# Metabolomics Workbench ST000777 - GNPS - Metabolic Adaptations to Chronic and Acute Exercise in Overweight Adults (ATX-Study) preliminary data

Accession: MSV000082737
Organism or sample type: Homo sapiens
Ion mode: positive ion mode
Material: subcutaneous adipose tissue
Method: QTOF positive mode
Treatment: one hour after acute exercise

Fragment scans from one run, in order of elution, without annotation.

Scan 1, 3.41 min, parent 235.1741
86.0985:999 113.9562:363 179.1097:152

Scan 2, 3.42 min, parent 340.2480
340.2522:999 211.0955:370 57.0698:49 73.0319:37

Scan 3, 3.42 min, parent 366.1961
305.9010:999 88.1112:134

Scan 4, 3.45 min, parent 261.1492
99.9781:999 98.9770:621 261.1463:504 201.0908:354

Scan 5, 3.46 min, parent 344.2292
327.0792:999 327.0078:699 250.9991:376 98.9848:357 327.2022:271 344.2244:193 174.9907:174 152.0596:105 215.0236:102 284.2978:80 175.0021:62 153.0674:36 251.0450:27 151.0523:26 233.0258:26 228.0945:25 163.0694:21 283.9021:21

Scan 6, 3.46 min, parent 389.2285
389.2242:999 372.3268:964 310.2901:603 329.0108:372 345.0200:229 329.0031:223 372.3459:158 310.2628:145 271.1030:68

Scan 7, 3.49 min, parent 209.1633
149.0260:999 65.0426:277 167.1180:49

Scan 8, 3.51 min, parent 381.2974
172.9455:999 214.9868:399 381.2992:374 260.9496:353 320.9831:253 154.9298:230 260.9651:206 276.9915:201 302.9953:105 258.9919:97 214.9714:89 102.1302:82 172.9812:80 112.9288:64 216.9367:59 215.0221:59 323.1691:36 112.9206:21

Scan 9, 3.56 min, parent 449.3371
449.3378:999 59.0634:336 366.1963:10

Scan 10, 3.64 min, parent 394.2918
151.0296:999 150.0259:928 229.9302:689 377.2631:669 271.9760:500 149.0241:488 152.0299:340 377.3189:321 352.2831:284 333.9847:277 100.1140:262 213.9323:262 135.0845:232 198.1231:204 169.0360:188 289.9803:152 273.9501:148 127.0869:132 168.0357:125 122.0335:122 187.9137:113 376.1498:107 334.0204:101 311.1763:97 309.2026:97 195.1237:96 227.1984:83 359.1942:78 352.2945:78 350.0460:77 311.2074:73 169.9024:72 293.1445:71 293.1758:71 293.0984:71 102.1306:70

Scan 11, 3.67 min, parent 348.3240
331.0053:999 98.9865:501 348.3268:362 253.0013:279 176.9927:258 254.9999:133 255.0120:89 174.9949:73

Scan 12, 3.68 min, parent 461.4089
461.4129:999 388.3258:73

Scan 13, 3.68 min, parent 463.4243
463.4278:999 342.0151:211 390.3427:151 88.1158:125

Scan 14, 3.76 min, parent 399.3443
338.9695:999 399.3484:363 256.9661:360 299.1648:214 381.3307:83 338.9988:79 199.0691:66 279.0582:43 123.1179:43 234.9534:39 59.0662:33 362.3004:33 320.8766:31 180.9803:29 88.1107:28 276.9824:21

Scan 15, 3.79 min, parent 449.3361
449.3370:999 59.0633:384 389.2430:14 389.1149:11

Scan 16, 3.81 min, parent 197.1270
197.1292:999 113.0317:324 155.0792:301 155.1138:95 155.0993:32 152.9221:31

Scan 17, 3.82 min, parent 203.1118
143.0556:999 203.1139:524 101.0080:134 82.9990:91 111.0039:35 102.1282:34

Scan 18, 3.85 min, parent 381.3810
260.9560:999 154.9308:398 172.9377:366 216.9617:319 172.9468:285 102.1291:229 215.0279:181 172.9840:163 214.9509:136 196.9621:130 195.1263:130 294.1731:106 363.3326:98 102.9685:94 195.1134:86 167.0806:80 216.9482:46 88.1133:29

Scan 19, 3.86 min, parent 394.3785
150.0261:999 149.0227:910 152.0341:623 167.0323:379 59.0635:376 151.0290:374 394.3812:302 151.0419:267 352.2058:245 271.9787:215 377.2713:190 169.0513:170 229.9197:148 71.0892:138 149.0379:133 311.1884:115 122.0389:108 273.9352:108 213.9680:95 169.9112:85 168.0380:85 113.1307:69 100.1177:65 94.0412:63 289.9844:56 229.9347:49 133.0899:38 133.1029:38

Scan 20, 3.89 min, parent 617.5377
617.5355:999 499.1629:161 88.1119:114 558.1566:64 484.1196:60

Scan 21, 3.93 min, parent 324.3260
324.3258:999 263.9865:176 223.1029:81 282.1831:66 307.1845:63 86.0985:45 139.0142:36 181.0623:28 223.1501:27 222.0866:27 100.1110:24 57.0723:23 307.2501:21 242.2446:19 211.1350:18 88.1093:17 159.0291:15 113.0621:13 102.1392:12 101.0651:12 99.0490:12 199.1416:9 102.1285:6 85.0277:6

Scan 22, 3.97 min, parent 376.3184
376.3219:999 256.9633:220 341.3018:198 359.3129:152 293.1670:120 255.9652:80 213.9347:44 88.1181:19 316.0161:18

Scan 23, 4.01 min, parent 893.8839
885.3666:999 807.3177:93 767.2838:84 689.2514:69 886.3802:49 885.4146:44 886.3347:44

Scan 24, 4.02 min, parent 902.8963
885.3660:999 886.3694:620 767.2891:107 807.3206:79 689.2440:45 768.2936:35 649.2123:35 808.3260:27 902.8958:25 887.3696:22

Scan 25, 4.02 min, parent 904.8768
887.3733:999 888.3777:186 885.3656:146 769.2945:71 886.3696:69 809.3237:54 904.8688:48 768.2947:29 691.2484:22

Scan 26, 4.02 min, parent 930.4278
930.4269:999 885.3666:838 767.2941:104 807.3236:62 649.2102:17

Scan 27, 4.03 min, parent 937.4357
885.3682:999 902.3931:303 886.3862:122 937.4333:90 886.3504:68 907.3235:39 689.2374:26

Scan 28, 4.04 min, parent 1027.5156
143.1537:999 967.3531:705 1027.5264:568 143.1176:126 983.3902:53 885.3668:52 907.3295:40 907.3626:38 885.3460:37 142.1358:35 886.3613:30 1005.3506:24

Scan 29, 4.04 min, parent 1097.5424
885.3674:999 902.3986:186 886.3671:127 902.3671:65 807.3109:59 902.8868:38 767.2811:37 1097.5496:31 391.2844:29 908.3547:27 907.3395:23

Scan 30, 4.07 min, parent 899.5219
891.3796:999 885.3852:136 807.3155:71 767.2920:52 689.2427:41 893.3702:37 892.3887:31 781.2713:29 895.3742:28 890.3738:28

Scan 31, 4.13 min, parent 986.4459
885.3676:999 102.1286:324 887.3854:108 907.3521:107 101.1110:50 100.1126:49 767.2921:35

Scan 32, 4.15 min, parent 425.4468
88.1130:999 425.4469:785 239.1456:128 240.1553:126 407.2611:121 408.3569:96 59.0635:81 100.1142:77 260.9871:61 133.0891:61 244.9156:60 89.0636:56 215.0278:56 102.1254:44 408.1801:44 172.9877:43 327.2867:42 365.2287:42 365.2738:42 338.3499:40 128.0697:37 295.1988:35 177.1700:29 256.2603:26 142.0863:26 134.0879:25 211.1442:24 365.1047:21

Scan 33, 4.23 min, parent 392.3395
149.0236:999 150.0268:544 167.0342:120 280.1644:87 168.0381:57 71.0880:37 279.1591:35 271.9390:23 121.0284:22

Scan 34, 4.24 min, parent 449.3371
449.3409:999 59.0630:445 350.3555:15 169.0204:14 388.9405:11

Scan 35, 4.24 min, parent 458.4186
398.3024:999 441.2046:934 458.4215:714 398.2896:444 395.9305:221 88.1149:104

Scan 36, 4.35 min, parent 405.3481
405.3445:999 149.0239:520 241.0251:200 256.9671:107 293.1374:80 71.0890:79 345.0660:73 167.0325:51 238.9139:48 345.0168:44 322.2186:42

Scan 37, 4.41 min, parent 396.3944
396.3906:999 59.0619:631 102.1274:288 88.1151:73 228.1409:66 88.1083:27

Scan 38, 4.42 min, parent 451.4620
59.0654:999 88.1148:910 451.4574:606 387.2278:591 391.2724:357 60.0858:303 84.0820:289 350.2150:253 102.1298:197 389.2481:178 114.0706:160 60.0702:116

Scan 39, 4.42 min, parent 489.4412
489.4416:999 416.3490:250 317.1081:138 416.3758:60 472.3618:44 350.3024:41 317.0937:39 360.2101:33 377.1154:26 350.3233:25 179.1067:23 210.1180:19 472.3456:19 429.3466:18 99.0949:17 123.1144:16 204.9828:13 472.3257:10 377.1346:8

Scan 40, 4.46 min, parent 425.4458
88.1134:999 425.4461:339 88.0768:68 172.9792:48 239.1462:46 365.2824:45 407.2607:28 244.9262:25
